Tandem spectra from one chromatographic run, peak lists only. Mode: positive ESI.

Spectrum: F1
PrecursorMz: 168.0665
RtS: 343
mass_to_charge: [92.8886,93.0561,94.0195,94.0632,95.0596,104.0429,107.0562,108.0738,115.0482,116.0506,117.0371,121.0768,122.0576,123.0846,125.1277,141.0661]
height: [24,41,40,20,18,14,25,27,100,19,23,20,19,25,6,28]

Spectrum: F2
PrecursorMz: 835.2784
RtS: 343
mass_to_charge: [113.1004,150.0396,261.2250,273.0561,283.1029,285.1325,290.0749,299.0654,301.1794,302.2150,318.1124,333.0475,334.0583,335.0507,358.0704,367.1389,374.0718,375.1295,430.0615,436.1142,469.1016,477.1374,483.2109,496.7033,529.1482,540.1619,559.0145,560.1481,574.2267,575.1597,576.1497,577.1857,647.2808,708.2379,719.1265,758.2410]
height: [61,49,48,49,60,37,47,33,34,35,35,63,46,53,37,42,38,36,40,46,50,33,42,36,39,44,48,45,69,55,100,37,68,37,34,63]

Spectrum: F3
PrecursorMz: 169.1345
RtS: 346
mass_to_charge: [93.0536,94.0607,96.0670,107.0562,108.0758,109.0728,115.0488,116.0452,121.0470,126.1050]
height: [31,100,7,34,80,35,24,19,36,46]

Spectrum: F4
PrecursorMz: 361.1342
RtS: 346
mass_to_charge: [94.0433,98.0542,105.0579,107.0496,108.0760,109.0237,110.0733,119.0536,123.0795,134.0649,139.0397,144.0520,181.1249,199.0837,222.1050,262.1089,265.0920,279.1247,280.1107,281.1125,284.1502,296.1013,298.1091,300.1051,301.1215,315.0825,317.1585,323.0817,324.0758,327.1112,331.1176,333.1613,342.1074,343.1213,344.1279,359.1406]
height: [49,35,85,71,47,37,32,29,46,31,32,52,53,52,35,31,32,42,34,52,33,42,51,29,35,31,33,47,37,40,33,33,41,67,79,100]

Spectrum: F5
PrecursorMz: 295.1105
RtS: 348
mass_to_charge: [91.0497,92.0456,96.0344,100.0754,101.0645,102.0257,103.0510,104.0560,109.0992,110.0584,111.0442,112.0236,118.0649,119.0402,120.0787,121.0304,122.0641,123.0782,127.0445,128.0522,129.0650,130.0644,132.0516,135.0850,136.0620,137.0480,145.0766,146.0666,157.0734,231.1179,252.0956,261.1433,278.0808,279.1272,280.1374,293.1119]
height: [97,8,5,7,8,5,100,21,6,7,10,15,5,20,58,15,7,5,5,14,5,15,5,5,49,7,10,7,5,27,5,5,10,13,5,13]

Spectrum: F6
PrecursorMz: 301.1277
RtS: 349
mass_to_charge: [103.0489,115.0539,130.0638,131.0662,283.1094,284.1013,285.1205,286.1227,301.1233]
height: [9,12,52,6,5,32,100,5,11]

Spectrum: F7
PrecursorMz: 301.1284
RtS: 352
mass_to_charge: [103.0494,115.0512,130.0636,131.0629,283.1006,284.0997,285.1208,301.1302]
height: [6,11,100,9,7,69,64,11]

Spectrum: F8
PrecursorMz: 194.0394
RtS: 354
mass_to_charge: [92.0446,94.0548,95.0215,97.0079,98.0540,100.0165,100.0761,101.0167,106.0451,107.0574,108.0627,109.0391,110.0557,111.9831,113.9793,115.0548,118.0595,120.0504,122.0669,123.0447,124.0054,124.1176,126.0430,127.1113,128.0497,129.1056,129.9926,131.0031,131.9914,135.0797,137.0674,141.1275,149.1007,154.0674,169.1239,194.0418]
height: [20,17,12,7,10,25,22,11,8,23,9,56,13,74,11,9,9,8,11,13,10,17,10,8,9,10,100,14,9,10,10,11,15,8,11,21]

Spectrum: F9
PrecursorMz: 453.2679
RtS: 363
mass_to_charge: [96.0514,100.0827,107.9858,109.0512,110.0806,111.0703,113.0694,114.0838,120.0795,121.0224,125.0688,137.1132,155.0864,227.1405,258.1024,261.1197,262.1148,271.1029,278.1027,284.1076,306.0893,309.1336,314.0859,320.1245,323.1613,324.1090,332.1124,346.1008,371.0756,375.1644,389.1200,391.1327,394.1595,433.1783,437.2237,451.1562]
height: [11,11,11,13,13,12,100,24,15,15,14,10,12,40,10,16,20,11,16,10,10,20,11,17,13,15,11,11,10,13,10,12,10,16,14,31]

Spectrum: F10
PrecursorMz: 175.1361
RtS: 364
mass_to_charge: [59.9712,91.0494,94.0752,102.0411,103.0515,103.9779,104.0467,105.0649,106.0745,117.0506,120.0808,127.9053,128.0654,128.9426,130.0630,131.0644,132.0522,132.9445,147.0654,148.0738,158.0655,161.0482]
height: [6,19,12,37,100,6,67,21,9,10,10,6,13,13,83,8,8,4,11,10,6,7]

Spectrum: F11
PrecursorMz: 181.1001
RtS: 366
mass_to_charge: [91.0509,93.0599,103.0525,104.0618,121.0623,122.0680]
height: [27,5,42,6,100,8]

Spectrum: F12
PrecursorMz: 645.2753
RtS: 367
mass_to_charge: [130.0582,253.0968,270.0132,284.0975,295.0860,297.1433,298.0954,301.1262,302.0704,311.0928,313.1025,315.1121,322.1165,327.1429,332.1154,333.1169,334.0775,338.1018,349.1028,354.1247,355.1080,364.1300,369.0889,371.1398,372.0793,377.1298,387.2199,399.0915,415.1275,419.1489,433.1963,485.0084,486.1178,514.1626,643.2653,645.2689]
height: [5,3,3,4,4,4,3,2,3,3,3,3,2,3,3,3,3,3,4,4,2,4,3,4,3,3,3,3,4,3,3,3,3,3,12,100]

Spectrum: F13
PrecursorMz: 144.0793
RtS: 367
mass_to_charge: [112.0188,113.0318,115.0365,126.0412]
height: [52,100,26,7]

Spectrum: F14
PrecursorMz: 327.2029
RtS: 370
mass_to_charge: [94.0550,100.0699,104.0480,107.0543,120.0457,121.0612,123.0786,130.1601,147.0581,254.0835,255.1922,267.1354,268.1090,281.1170,282.1154,283.1526,284.1449,290.1074,293.0928,306.1770,308.1059,309.1199,311.1333,312.1372,325.1458]
height: [6,9,8,5,8,13,7,5,12,5,4,7,6,5,9,6,9,5,5,4,7,7,100,22,28]

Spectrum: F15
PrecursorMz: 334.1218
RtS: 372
mass_to_charge: [113.0396,115.0479,123.0768,130.0637,131.0779,141.0641,258.1147,270.1217,271.1210,289.1044,317.1289,318.1301]
height: [15,7,9,40,4,5,4,100,20,4,6,5]

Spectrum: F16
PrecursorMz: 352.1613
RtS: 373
mass_to_charge: [86.0684,94.0480,97.0290,102.0887,103.0501,105.0674,106.0692,111.0520,113.0376,119.0359,121.0639,124.0714,130.0685,132.0522,136.0598,138.0436,148.0553,149.0698,158.0881,220.1216,270.1332,272.0928,280.0893,289.1068,290.0602,291.0667,307.1166,308.1279,316.1036,334.1089,335.1452,336.0993,337.1343,338.1903,350.1849,352.1561]
height: [2,2,5,2,3,2,2,2,3,6,9,2,4,2,6,3,9,3,2,6,8,2,3,4,4,2,5,3,2,7,4,6,3,2,3,100]

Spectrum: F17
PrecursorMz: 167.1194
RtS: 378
mass_to_charge: [89.0314,113.0371,114.0508,115.0521,121.0691,123.0907]
height: [5,9,5,100,6,13]

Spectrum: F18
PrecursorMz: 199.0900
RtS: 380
mass_to_charge: [101.0359,103.0486,115.0543,117.0546,119.0463,126.0434,127.0524,128.0496,129.0445,130.0624,140.0491,141.0486,145.0622,146.0622,153.0589,154.0653,155.0622,156.0644,179.0611,181.0779,182.0798]
height: [5,12,6,12,5,39,100,90,36,13,6,4,18,14,27,77,85,9,6,62,13]

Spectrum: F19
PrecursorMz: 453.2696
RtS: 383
mass_to_charge: [86.0569,94.0615,96.0415,111.0900,113.0723,114.0829,115.0863,124.1104,125.0707,126.0511,126.1252,136.1111,137.1141,143.0803,153.1378,154.1370,170.0699,181.1362,199.1435,227.1477,228.1455]
height: [5,4,8,16,6,100,9,51,9,5,19,48,5,13,49,8,4,15,5,27,7]

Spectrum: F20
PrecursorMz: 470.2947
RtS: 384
mass_to_charge: [114.0823,124.1088,130.0632,131.0661,153.1353,227.1411,244.1108]
height: [11,9,100,8,11,14,4]

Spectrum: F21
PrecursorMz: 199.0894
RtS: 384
mass_to_charge: [101.0342,103.0508,114.0413,115.0547,117.0567,126.0438,127.0535,128.0491,129.0455,130.0615,140.0471,141.0565,145.0630,146.0591,152.0495,153.0570,154.0648,155.0621,156.0647,181.0796,182.0782,199.0895]
height: [10,18,6,6,12,42,100,92,42,7,6,6,19,22,4,27,81,81,11,54,6,8]

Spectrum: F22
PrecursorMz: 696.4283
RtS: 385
mass_to_charge: [153.1387,181.1355,227.1466,453.2696,454.2721,455.2731]
height: [9,12,21,100,36,5]

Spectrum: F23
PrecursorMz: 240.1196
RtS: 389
mass_to_charge: [89.0335,100.0504,103.0524,104.0618,108.0428,112.0427,115.0504,116.0627,117.0531,127.0538,128.0506,129.0485,134.0671,142.0580,143.0620,145.0629,153.0535,154.0663,155.0637,168.0718,169.0752,181.0730,182.0744]
height: [5,6,17,4,4,5,51,6,15,43,24,6,4,5,4,5,15,100,35,7,7,39,8]

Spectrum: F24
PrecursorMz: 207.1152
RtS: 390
mass_to_charge: [93.0394,94.0293,95.0466,103.0492,104.0429,105.0623,107.0523,115.0476,117.0608,118.0611,120.0827,121.0749,126.0765,133.0515,133.8934,145.0724,150.0610]
height: [18,56,18,40,16,61,14,42,33,26,12,100,21,9,5,23,21]

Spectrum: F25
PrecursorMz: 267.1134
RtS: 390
mass_to_charge: [102.0324,103.0475,104.0444,105.0723,107.0710,108.0583,108.1104,109.0693,109.8742,112.0291,113.0925,114.0618,115.0516,116.0905,117.0625,119.0301,119.0886,121.0743,126.0540,127.0580,128.0622,130.0679,131.0564,132.0810,136.0609,142.0773,144.1029,146.0679,158.0553,159.0704,227.1391,251.1101,251.2370,252.0517,252.1210,265.0976]
height: [35,57,26,20,15,43,27,21,12,33,27,39,33,25,25,31,50,23,29,33,43,63,21,21,66,25,33,33,33,21,23,39,30,22,34,100]

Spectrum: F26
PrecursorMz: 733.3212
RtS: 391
mass_to_charge: [281.0670,299.0634,319.9721,322.0850,341.0655,348.1043,355.1259,363.1097,364.0808,461.1625,463.1342,464.1562,468.0719,484.1352,489.1653,490.1964,504.1523,505.1685,506.1772,507.1819,508.1884,509.1837,523.1919,524.1922,525.1992,526.1956,548.2245,549.2073,550.2242]
height: [9,11,4,16,6,7,5,4,8,4,4,4,5,4,6,5,12,7,100,77,22,11,5,36,14,7,14,7,4]

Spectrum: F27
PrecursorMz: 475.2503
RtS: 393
mass_to_charge: [91.0482,96.0391,103.0469,114.0399,120.0755,121.0833,130.0592,136.0613,139.0620,142.1069,145.0702,149.0908,158.0551,249.1278,268.1001,281.1104,302.1111,305.1121,308.1211,314.1732,337.1326,341.1594,342.1168,348.1332,349.1820,351.1256,354.1716,378.1219,393.1582,413.0607,438.1447,442.1429,455.1496,458.1994,459.1641,473.1963]
height: [80,20,34,30,54,33,30,36,22,20,21,22,27,45,56,32,36,21,29,39,20,23,30,32,22,22,21,27,22,30,25,34,36,28,35,100]

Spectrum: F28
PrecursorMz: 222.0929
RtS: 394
mass_to_charge: [45.0036,91.0513,95.0232,103.0570,104.0488,106.0475,107.0462,111.0542,112.0591,130.0644,133.0414,153.1028]
height: [4,13,4,5,11,4,18,100,10,4,5,4]

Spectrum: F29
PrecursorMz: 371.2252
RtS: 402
mass_to_charge: [91.0451,106.0566,108.0794,109.0239,115.0706,117.0572,120.0365,121.0699,123.0784,130.0636,144.0806,148.0483,269.0917,274.0735,283.1052,296.0803,299.1434,305.1148,308.0645,309.1139,310.1691,311.0962,317.0823,323.0997,325.0975,326.1465,329.1464,341.0799,351.1399,352.1364,353.1169,354.1704,355.1506,356.1031,356.2198,369.1581]
height: [12,20,30,12,12,12,13,15,23,33,16,11,23,13,21,12,13,18,13,35,12,21,14,13,22,11,12,12,14,42,28,30,21,45,14,100]

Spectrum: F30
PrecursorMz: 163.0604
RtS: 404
mass_to_charge: [90.0318,92.0411,95.0309,100.9429,104.0439,104.9743,105.0599,106.0732,109.0308,118.0745,120.0664,121.0412,122.0848,129.0412,133.0844]
height: [22,26,37,10,50,4,100,37,23,28,24,26,34,18,27]

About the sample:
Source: Streptomyces fradiae
Acquired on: micrOTOF-Q II
Sample: material: bacterial culture extract; insecticidal activity class: A; extract: ethyl acetate; method: C18 reverse phase, ESI positive, micrOTOF-Q II; medium: A1 liquid medium
Title: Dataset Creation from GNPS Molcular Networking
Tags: Marine, Bacteria
